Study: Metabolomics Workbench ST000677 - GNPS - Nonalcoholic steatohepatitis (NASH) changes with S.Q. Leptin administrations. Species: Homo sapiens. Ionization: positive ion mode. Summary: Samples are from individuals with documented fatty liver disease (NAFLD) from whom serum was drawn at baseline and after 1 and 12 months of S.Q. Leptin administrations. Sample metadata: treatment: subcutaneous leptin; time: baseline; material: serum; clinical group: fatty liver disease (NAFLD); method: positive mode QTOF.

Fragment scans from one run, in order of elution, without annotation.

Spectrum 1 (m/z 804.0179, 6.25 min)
ions <- data.frame(mz = c(146.982, 184.072, 185.076, 599.509, 621.478, 745.475, 782.573, 783.574, 784.580, 801.987),
  intensity = c(4, 38, 5, 7, 90, 100, 71, 65, 33, 3))

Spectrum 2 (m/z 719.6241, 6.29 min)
ions <- data.frame(mz = c(125.000, 184.073, 185.077, 186.078, 701.589, 717.307),
  intensity = c(2, 100, 33, 13, 5, 3))

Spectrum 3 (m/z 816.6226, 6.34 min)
ions <- data.frame(mz = c(184.072, 758.571, 816.620),
  intensity = c(12, 100, 22))

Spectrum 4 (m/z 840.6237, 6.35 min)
ions <- data.frame(mz = c(184.072, 502.320, 584.316, 780.073, 782.568),
  intensity = c(13, 1, 1, 2, 100))

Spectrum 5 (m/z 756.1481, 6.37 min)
ions <- data.frame(mz = c(125.002, 184.073, 185.075),
  intensity = c(3, 100, 8))

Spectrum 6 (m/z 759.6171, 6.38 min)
ions <- data.frame(mz = c(86.097, 125.000, 184.073, 184.857, 184.962, 185.075, 496.341, 497.344, 576.508, 757.156),
  intensity = c(5, 11, 100, 7, 6, 41, 5, 6, 4, 24))

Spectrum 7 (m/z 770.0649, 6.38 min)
ions <- data.frame(mz = c(184.073, 579.536, 580.538, 581.541, 597.485, 721.480, 722.481, 758.568, 759.575, 770.062),
  intensity = c(28, 14, 100, 29, 11, 12, 8, 78, 66, 10))

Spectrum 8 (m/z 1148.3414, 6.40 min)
ions <- data.frame(mz = c(184.072, 597.483, 721.480, 758.566, 759.570, 780.552, 781.551, 1148.342),
  intensity = c(5, 3, 7, 77, 4, 100, 7, 27))

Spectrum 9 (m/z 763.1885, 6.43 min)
ions <- data.frame(mz = c(184.073, 185.075, 186.077, 187.081, 622.484, 761.572),
  intensity = c(100, 49, 56, 15, 10, 4))

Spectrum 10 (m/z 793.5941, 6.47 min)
ions <- data.frame(mz = c(184.072, 185.075, 652.535, 721.484, 747.491, 780.553, 784.579, 785.591, 786.595, 793.593),
  intensity = c(17, 2, 2, 1, 1, 6, 16, 12, 1, 100))

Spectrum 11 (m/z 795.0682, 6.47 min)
ions <- data.frame(mz = c(184.073, 579.534, 758.575, 759.579, 778.559, 780.550, 781.563, 784.582, 785.588, 795.066),
  intensity = c(13, 100, 5, 6, 25, 9, 5, 17, 11, 6))

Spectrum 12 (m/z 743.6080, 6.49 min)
ions <- data.frame(mz = c(184.073, 601.518, 602.523),
  intensity = c(39, 8, 100))

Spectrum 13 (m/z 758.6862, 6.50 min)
ions <- data.frame(mz = c(86.098, 125.000, 184.073, 184.856, 184.962, 185.168, 496.339, 502.330, 575.505, 756.154),
  intensity = c(4, 9, 100, 3, 6, 3, 8, 3, 3, 19))

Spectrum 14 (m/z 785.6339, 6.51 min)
ions <- data.frame(mz = c(86.098, 125.000, 184.073, 184.962, 185.075, 523.359, 602.522, 783.087),
  intensity = c(3, 8, 100, 3, 41, 4, 3, 18))

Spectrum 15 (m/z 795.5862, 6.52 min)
ions <- data.frame(mz = c(184.072, 579.534, 623.497, 654.554, 747.495, 778.557, 784.583, 785.593, 786.592, 795.578),
  intensity = c(18, 71, 10, 3, 11, 13, 100, 10, 2, 73))

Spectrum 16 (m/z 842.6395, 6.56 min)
ions <- data.frame(mz = c(184.073, 784.586, 842.638),
  intensity = c(10, 100, 23))

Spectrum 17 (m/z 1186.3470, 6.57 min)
ions <- data.frame(mz = c(184.070, 758.567, 780.545, 781.557, 784.589, 806.568, 807.566, 808.577, 830.568, 1186.349),
  intensity = c(10, 7, 23, 21, 33, 67, 35, 21, 15, 100))

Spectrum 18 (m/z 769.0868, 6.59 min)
ions <- data.frame(mz = c(184.072, 185.077, 186.079, 579.532, 623.506, 627.522, 694.515, 731.608, 753.590, 769.082),
  intensity = c(100, 22, 8, 6, 4, 20, 8, 28, 45, 9))

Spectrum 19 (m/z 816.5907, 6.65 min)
ions <- data.frame(mz = c(184.073, 550.331, 758.570, 816.593),
  intensity = c(16, 1, 29, 100))

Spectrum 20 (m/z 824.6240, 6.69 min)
ions <- data.frame(mz = c(184.072, 185.074, 765.470, 766.573, 824.613),
  intensity = c(16, 1, 1, 84, 100))

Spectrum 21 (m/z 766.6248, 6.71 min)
ions <- data.frame(mz = c(124.999, 184.073, 341.302, 480.346, 526.329, 581.540, 625.519, 764.132),
  intensity = c(3, 100, 2, 3, 7, 2, 70, 7))

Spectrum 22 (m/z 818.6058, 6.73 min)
ions <- data.frame(mz = c(184.073, 760.586, 815.993, 818.606),
  intensity = c(18, 13, 1, 100))

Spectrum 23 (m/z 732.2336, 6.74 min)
ions <- data.frame(mz = c(124.999, 184.073, 185.076, 590.524, 591.544, 713.595, 714.587, 714.603, 729.290),
  intensity = c(3, 100, 7, 2, 2, 1, 1, 1, 2))

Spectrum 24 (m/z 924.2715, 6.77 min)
ions <- data.frame(mz = c(281.049, 297.074, 341.019, 355.070, 371.104, 429.091, 445.124, 519.137, 889.231, 924.279),
  intensity = c(5, 3, 8, 28, 20, 17, 13, 2, 13, 100))

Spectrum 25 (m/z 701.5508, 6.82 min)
ions <- data.frame(mz = c(266.284, 337.274, 338.277, 364.260, 365.262, 460.286, 461.284, 559.515, 560.513, 683.529),
  intensity = c(4, 94, 100, 48, 48, 4, 8, 4, 44, 5))

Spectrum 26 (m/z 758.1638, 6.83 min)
ions <- data.frame(mz = c(125.000, 184.073, 185.077),
  intensity = c(2, 100, 2))

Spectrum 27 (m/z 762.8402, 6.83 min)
ions <- data.frame(mz = c(86.097, 125.000, 184.073, 185.075, 186.077, 497.343, 498.347, 760.162),
  intensity = c(3, 7, 100, 59, 34, 2, 2, 15))

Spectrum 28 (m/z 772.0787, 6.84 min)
ions <- data.frame(mz = c(184.073, 185.076, 577.521, 599.504, 600.510, 723.494, 724.495, 760.584, 761.588, 772.072),
  intensity = c(100, 11, 4, 10, 5, 14, 10, 90, 74, 22))

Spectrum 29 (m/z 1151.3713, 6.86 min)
ions <- data.frame(mz = c(184.072, 723.485, 723.520, 760.587, 761.574, 761.602, 782.569, 783.563, 784.584, 1151.356),
  intensity = c(8, 4, 2, 78, 3, 4, 100, 4, 3, 41))

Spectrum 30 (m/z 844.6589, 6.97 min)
ions <- data.frame(mz = c(184.073, 786.600, 844.648),
  intensity = c(11, 100, 28))

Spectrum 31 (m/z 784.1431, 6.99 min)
ions <- data.frame(mz = c(125.001, 184.072, 185.077, 760.580, 766.638, 782.071),
  intensity = c(3, 100, 4, 3, 3, 3))

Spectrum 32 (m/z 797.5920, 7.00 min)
ions <- data.frame(mz = c(184.073, 185.077, 603.519, 625.518, 628.541, 749.507, 786.599, 787.601, 795.080),
  intensity = c(53, 5, 2, 9, 2, 13, 100, 10, 2))

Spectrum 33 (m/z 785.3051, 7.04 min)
ions <- data.frame(mz = c(184.073, 185.077, 760.587, 761.582, 782.563, 783.094, 783.570),
  intensity = c(100, 11, 8, 7, 10, 3, 9))

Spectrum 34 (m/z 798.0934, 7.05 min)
ions <- data.frame(mz = c(184.073, 185.076, 625.518, 626.520, 749.508, 750.511, 786.601, 787.602, 788.602, 798.090),
  intensity = c(73, 7, 9, 6, 15, 9, 100, 88, 3, 25))

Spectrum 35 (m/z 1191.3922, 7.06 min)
ions <- data.frame(mz = c(184.072, 749.504, 750.524, 786.598, 787.600, 788.603, 808.583, 809.586, 810.591, 1191.383),
  intensity = c(9, 3, 3, 79, 62, 18, 90, 83, 29, 100))

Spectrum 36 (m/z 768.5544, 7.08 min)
ions <- data.frame(mz = c(184.073, 341.306, 627.534, 768.560),
  intensity = c(6, 10, 100, 81))

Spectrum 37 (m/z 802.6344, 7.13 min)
ions <- data.frame(mz = c(184.074, 185.074, 219.171, 603.533, 742.566, 743.487, 744.590, 786.600, 796.577, 802.635),
  intensity = c(14, 1, 1, 1, 3, 1, 34, 1, 1, 100))

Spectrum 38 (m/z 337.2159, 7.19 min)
ions <- data.frame(mz = c(59.062, 277.226),
  intensity = c(100, 2))

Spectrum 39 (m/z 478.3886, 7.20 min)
ions <- data.frame(mz = c(88.113, 95.082, 355.069, 371.100, 460.190, 478.386),
  intensity = c(100, 2, 6, 2, 2, 88))

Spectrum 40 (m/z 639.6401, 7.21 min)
ions <- data.frame(mz = c(88.113, 264.272, 454.121, 504.521, 534.534, 552.528, 622.281, 622.307, 622.345, 639.636),
  intensity = c(33, 3, 6, 6, 26, 12, 5, 7, 5, 100))

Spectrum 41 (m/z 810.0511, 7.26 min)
ions <- data.frame(mz = c(184.073, 626.528, 626.575, 750.504, 750.550, 784.594, 785.652, 791.645, 807.645, 808.015),
  intensity = c(100, 4, 4, 3, 10, 2, 7, 3, 8, 2))

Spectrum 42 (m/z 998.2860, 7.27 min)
ions <- data.frame(mz = c(281.054, 341.018, 355.069, 371.101, 429.087, 445.121, 503.108, 812.618, 963.252, 998.285),
  intensity = c(4, 5, 14, 16, 11, 10, 6, 2, 7, 100))

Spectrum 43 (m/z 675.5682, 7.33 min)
ions <- data.frame(mz = c(59.062, 184.071, 184.091, 582.252),
  intensity = c(100, 95, 11, 20))

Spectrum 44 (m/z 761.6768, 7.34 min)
ions <- data.frame(mz = c(124.999, 184.073, 185.076, 186.077, 743.632, 759.197),
  intensity = c(2, 100, 31, 10, 4, 2))

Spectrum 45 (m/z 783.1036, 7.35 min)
ions <- data.frame(mz = c(184.072, 598.541, 599.541, 599.563, 641.543, 722.541, 723.534, 723.568, 724.507, 725.480),
  intensity = c(100, 11, 11, 12, 6, 11, 18, 9, 6, 6))

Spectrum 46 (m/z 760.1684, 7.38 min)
ions <- data.frame(mz = c(86.097, 125.000, 184.073, 185.078, 741.633, 742.640, 757.217),
  intensity = c(1, 3, 100, 4, 3, 1, 1))

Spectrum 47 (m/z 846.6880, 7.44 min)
ions <- data.frame(mz = c(184.073, 788.616),
  intensity = c(12, 100))

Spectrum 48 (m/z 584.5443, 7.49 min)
ions <- data.frame(mz = c(285.241, 311.259, 313.274, 339.289, 549.488, 567.499),
  intensity = c(17, 33, 34, 17, 100, 9))

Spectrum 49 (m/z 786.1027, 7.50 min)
ions <- data.frame(mz = c(86.098, 125.000, 184.073, 185.077, 767.641, 783.152),
  intensity = c(1, 3, 100, 1, 4, 2))

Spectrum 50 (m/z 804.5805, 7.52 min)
ions <- data.frame(mz = c(184.074, 361.279, 413.264, 414.272, 444.326, 621.488, 663.569, 745.458, 745.490, 746.609),
  intensity = c(41, 27, 14, 21, 18, 43, 24, 17, 24, 100))

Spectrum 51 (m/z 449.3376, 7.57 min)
ions <- data.frame(mz = c(59.063, 60.063, 162.951, 222.016, 410.310, 419.310, 449.339),
  intensity = c(62, 1, 2, 2, 3, 17, 100))

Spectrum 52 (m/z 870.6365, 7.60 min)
ions <- data.frame(mz = c(184.073, 687.570, 810.598, 810.629, 811.562, 811.661, 812.617, 867.867, 870.640),
  intensity = c(4, 3, 2, 1, 12, 1, 52, 1, 100))

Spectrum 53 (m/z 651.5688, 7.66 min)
ions <- data.frame(mz = c(59.063, 337.269, 633.626, 633.658, 651.567),
  intensity = c(19, 2, 5, 3, 100))

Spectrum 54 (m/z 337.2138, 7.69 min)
ions <- data.frame(mz = c(59.062, 67.055, 81.069, 95.086, 121.099, 147.116, 245.228, 263.233, 279.095, 337.213),
  intensity = c(100, 4, 5, 3, 3, 3, 4, 5, 4, 41))

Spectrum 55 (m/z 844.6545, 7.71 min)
ions <- data.frame(mz = c(184.072, 639.567, 661.552, 784.577, 785.547, 786.602, 787.616, 788.608),
  intensity = c(10, 1, 4, 2, 23, 100, 1, 6))

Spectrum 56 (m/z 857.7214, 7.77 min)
ions <- data.frame(mz = c(184.072, 674.519, 798.611, 799.665, 857.715),
  intensity = c(13, 1, 2, 100, 20))

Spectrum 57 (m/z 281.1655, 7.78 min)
ions <- data.frame(mz = c(121.026, 122.033, 123.033, 149.023, 150.026, 151.028, 205.094, 206.090, 207.093, 281.164),
  intensity = c(4, 4, 3, 58, 71, 100, 2, 8, 19, 23))

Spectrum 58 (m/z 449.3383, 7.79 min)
ions <- data.frame(mz = c(59.062, 71.089, 419.313, 449.335),
  intensity = c(40, 1, 14, 100))

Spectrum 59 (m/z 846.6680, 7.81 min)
ions <- data.frame(mz = c(184.073, 185.077, 787.566, 787.669, 788.590, 788.672),
  intensity = c(15, 2, 4, 7, 4, 100))

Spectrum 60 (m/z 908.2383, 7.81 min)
ions <- data.frame(mz = c(266.996, 281.054, 297.082, 341.020, 355.070, 371.101, 429.090, 445.122, 503.123, 908.242),
  intensity = c(2, 4, 2, 5, 16, 19, 10, 15, 2, 100))

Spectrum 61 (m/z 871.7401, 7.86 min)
ions <- data.frame(mz = c(184.073, 813.612, 813.686, 871.736),
  intensity = c(16, 1, 100, 23))

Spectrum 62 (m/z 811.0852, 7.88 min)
ions <- data.frame(mz = c(184.071, 264.268, 612.612, 626.589, 627.589, 630.618, 750.583, 751.579, 752.584, 792.672),
  intensity = c(8, 10, 5, 7, 61, 17, 8, 100, 4, 38))

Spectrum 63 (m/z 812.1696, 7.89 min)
ions <- data.frame(mz = c(184.072, 628.586, 751.587, 752.582, 787.673, 788.671, 793.679, 809.649, 810.656, 812.163),
  intensity = c(100, 26, 17, 55, 68, 47, 36, 86, 76, 57))

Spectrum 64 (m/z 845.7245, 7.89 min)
ions <- data.frame(mz = c(184.073, 787.590, 787.669, 845.719),
  intensity = c(14, 3, 100, 29))

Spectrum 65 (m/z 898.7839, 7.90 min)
ions <- data.frame(mz = c(86.097, 184.072, 198.088, 813.703, 827.671, 827.697, 835.673, 839.565, 840.650, 898.776),
  intensity = c(2, 4, 2, 1, 1, 3, 1, 1, 16, 100))

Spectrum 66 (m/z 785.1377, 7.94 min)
ions <- data.frame(mz = c(184.073, 252.269, 264.268, 282.279, 586.596, 604.604, 605.608, 622.611, 766.656, 767.662),
  intensity = c(22, 2, 31, 2, 12, 47, 8, 7, 100, 23))

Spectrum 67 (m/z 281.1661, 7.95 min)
ions <- data.frame(mz = c(121.028, 122.033, 123.035, 149.023, 150.026, 151.028, 205.086, 206.088, 207.091, 281.164),
  intensity = c(4, 3, 3, 56, 83, 100, 4, 8, 17, 23))

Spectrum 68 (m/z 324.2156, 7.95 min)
ions <- data.frame(mz = c(86.099, 101.062, 102.130, 115.073, 149.021, 205.084, 279.158, 307.199, 307.257, 324.217),
  intensity = c(5, 2, 2, 2, 61, 33, 45, 9, 4, 100))

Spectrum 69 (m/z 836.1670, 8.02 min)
ions <- data.frame(mz = c(652.598, 653.603, 776.592, 777.594, 832.985, 836.164),
  intensity = c(80, 10, 100, 19, 3, 9))

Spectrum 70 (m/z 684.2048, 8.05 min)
ions <- data.frame(mz = c(207.031, 221.084, 266.997, 281.052, 295.106, 341.017, 355.068, 400.983, 429.088, 684.204),
  intensity = c(2, 4, 2, 3, 2, 15, 10, 2, 27, 100))

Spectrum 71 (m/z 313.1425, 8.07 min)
ions <- data.frame(mz = c(71.085, 91.054, 121.029, 149.022, 205.085, 239.069, 296.186, 296.200, 296.235, 313.142),
  intensity = c(5, 75, 3, 100, 23, 5, 4, 4, 8, 32))

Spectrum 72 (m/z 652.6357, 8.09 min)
ions <- data.frame(mz = c(59.061, 355.284, 379.280, 407.314, 547.482, 575.503, 617.576, 617.588, 634.604, 634.647),
  intensity = c(19, 94, 100, 31, 18, 72, 11, 18, 24, 15))

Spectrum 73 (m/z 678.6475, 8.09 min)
ions <- data.frame(mz = c(59.062, 59.073, 379.281, 381.290, 381.305, 381.316, 601.524, 602.589, 660.626, 678.648),
  intensity = c(7, 2, 12, 4, 4, 2, 6, 5, 2, 100))

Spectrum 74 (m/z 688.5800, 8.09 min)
ions <- data.frame(mz = c(315.267, 339.289, 367.330, 389.318, 393.286, 432.087, 653.537, 653.566, 671.559, 688.582),
  intensity = c(15, 35, 16, 15, 14, 19, 39, 22, 54, 100))

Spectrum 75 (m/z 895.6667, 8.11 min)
ions <- data.frame(mz = c(617.509, 652.614, 776.599, 813.614, 823.679, 824.660, 835.674, 837.609, 837.675, 895.664),
  intensity = c(17, 1, 3, 3, 2, 1, 26, 8, 3, 100))

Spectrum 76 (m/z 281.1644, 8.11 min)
ions <- data.frame(mz = c(121.024, 122.031, 123.031, 149.023, 150.026, 151.028, 205.086, 206.090, 207.094, 281.165),
  intensity = c(2, 4, 3, 58, 79, 100, 4, 6, 15, 16))

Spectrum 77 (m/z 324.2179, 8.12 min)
ions <- data.frame(mz = c(57.036, 149.022, 205.088, 205.100, 271.206, 279.162, 307.170, 324.217),
  intensity = c(2, 51, 16, 3, 1, 40, 2, 100))

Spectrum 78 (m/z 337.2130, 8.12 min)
ions <- data.frame(mz = c(58.891, 59.063, 279.096, 337.213),
  intensity = c(3, 100, 4, 62))

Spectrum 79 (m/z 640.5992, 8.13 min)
ions <- data.frame(mz = c(338.281, 339.292, 340.293, 341.296, 342.310, 343.308, 603.530, 604.549, 605.542, 623.549),
  intensity = c(3, 9, 18, 14, 4, 3, 3, 3, 100, 4))

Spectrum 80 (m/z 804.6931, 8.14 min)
ions <- data.frame(mz = c(184.072, 185.075, 186.077, 413.263, 414.269, 621.485, 745.487, 746.605, 786.673, 804.695),
  intensity = c(14, 5, 3, 1, 1, 1, 2, 1, 1, 100))

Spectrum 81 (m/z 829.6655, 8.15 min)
ions <- data.frame(mz = c(184.073, 185.075, 640.580, 652.593, 652.610, 764.600, 771.598, 776.581, 811.707, 823.668),
  intensity = c(100, 17, 7, 8, 6, 25, 7, 6, 9, 80))

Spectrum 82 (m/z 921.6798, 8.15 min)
ions <- data.frame(mz = c(301.145, 642.578, 643.526, 643.596, 780.586, 823.657, 823.709, 836.677, 839.635, 863.681),
  intensity = c(11, 2, 100, 10, 3, 12, 5, 3, 9, 4))

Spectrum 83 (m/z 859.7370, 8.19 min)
ions <- data.frame(mz = c(184.072, 801.685, 859.735),
  intensity = c(12, 100, 28))

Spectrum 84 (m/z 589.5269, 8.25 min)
ions <- data.frame(mz = c(59.063, 369.349, 370.350, 571.296, 589.531),
  intensity = c(13, 11, 9, 6, 100))

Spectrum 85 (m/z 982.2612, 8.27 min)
ions <- data.frame(mz = c(266.999, 281.051, 297.086, 341.019, 355.071, 371.101, 429.088, 445.121, 503.109, 982.262),
  intensity = c(1, 3, 1, 3, 10, 14, 6, 9, 2, 100))

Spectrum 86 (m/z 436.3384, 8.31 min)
ions <- data.frame(mz = c(149.022, 167.032, 261.038, 261.149, 279.161, 377.124, 377.147, 391.285, 419.315, 436.343),
  intensity = c(44, 5, 2, 4, 9, 7, 3, 57, 4, 100))

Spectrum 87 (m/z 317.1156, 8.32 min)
ions <- data.frame(mz = c(59.064, 88.115, 95.081, 98.975, 107.081, 121.026, 256.962, 300.262, 317.118),
  intensity = c(2, 3, 5, 1, 2, 2, 9, 3, 100))

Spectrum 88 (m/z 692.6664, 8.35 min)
ions <- data.frame(mz = c(59.063, 301.142, 302.148, 413.266, 414.269, 616.610, 634.613, 674.639, 675.634, 692.664),
  intensity = c(7, 11, 8, 25, 37, 2, 1, 2, 1, 100))

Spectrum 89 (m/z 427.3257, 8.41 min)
ions <- data.frame(mz = c(105.027, 139.111, 162.947, 185.123, 264.267, 264.286, 344.989, 383.186, 418.323, 427.328),
  intensity = c(4, 3, 7, 6, 5, 2, 5, 6, 16, 100))

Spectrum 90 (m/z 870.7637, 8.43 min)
ions <- data.frame(mz = c(184.075, 632.635, 654.614, 778.614, 783.563, 794.684, 812.620, 821.710, 837.681, 838.675),
  intensity = c(18, 13, 9, 11, 4, 20, 100, 5, 16, 8))

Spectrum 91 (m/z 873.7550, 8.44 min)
ions <- data.frame(mz = c(184.073, 814.580, 815.700, 873.754),
  intensity = c(13, 1, 100, 22))

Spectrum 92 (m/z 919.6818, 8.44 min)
ions <- data.frame(mz = c(654.622, 778.606, 837.682, 919.688),
  intensity = c(4, 15, 81, 100))

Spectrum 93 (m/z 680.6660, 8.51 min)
ions <- data.frame(mz = c(59.063, 381.300, 383.316, 407.316, 495.270, 551.325, 575.504, 607.389, 663.450, 680.668),
  intensity = c(12, 6, 4, 5, 4, 6, 6, 7, 30, 100))

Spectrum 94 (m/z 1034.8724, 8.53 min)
ions <- data.frame(mz = c(413.266, 644.595, 838.685, 1017.801, 1034.867),
  intensity = c(12, 100, 1, 1, 69))

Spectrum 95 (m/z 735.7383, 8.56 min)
ions <- data.frame(mz = c(88.111, 184.071, 282.276, 282.290, 339.289, 612.608, 630.625, 648.619, 718.539, 735.732),
  intensity = c(14, 6, 3, 1, 5, 2, 13, 2, 9, 100))

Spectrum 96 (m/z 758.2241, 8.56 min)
ions <- data.frame(mz = c(147.065, 184.073, 221.084, 281.050, 341.018, 355.070, 415.037, 429.087, 503.107, 758.222),
  intensity = c(1, 3, 3, 14, 6, 4, 4, 8, 12, 100))

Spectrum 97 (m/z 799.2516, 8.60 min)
ions <- data.frame(mz = c(59.062, 184.074, 185.083, 391.291, 392.295, 760.556, 760.645, 780.655, 782.545, 799.250),
  intensity = c(5, 10, 2, 5, 2, 1, 1, 1, 1, 100))

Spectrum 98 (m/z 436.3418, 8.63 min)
ions <- data.frame(mz = c(113.130, 149.023, 167.036, 261.035, 261.148, 279.156, 377.121, 377.137, 391.282, 436.342),
  intensity = c(3, 59, 10, 4, 7, 11, 19, 6, 76, 100))

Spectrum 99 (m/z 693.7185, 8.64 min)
ions <- data.frame(mz = c(88.112, 262.255, 301.143, 302.146, 413.268, 414.271, 415.273, 630.618, 648.639, 658.576),
  intensity = c(22, 16, 25, 23, 46, 100, 77, 53, 21, 51))

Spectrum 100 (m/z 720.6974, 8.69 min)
ions <- data.frame(mz = c(59.063, 88.114, 184.073, 579.512, 579.537, 619.615, 644.629, 703.684, 718.312, 720.697),
  intensity = c(5, 2, 4, 6, 27, 3, 6, 2, 1, 100))
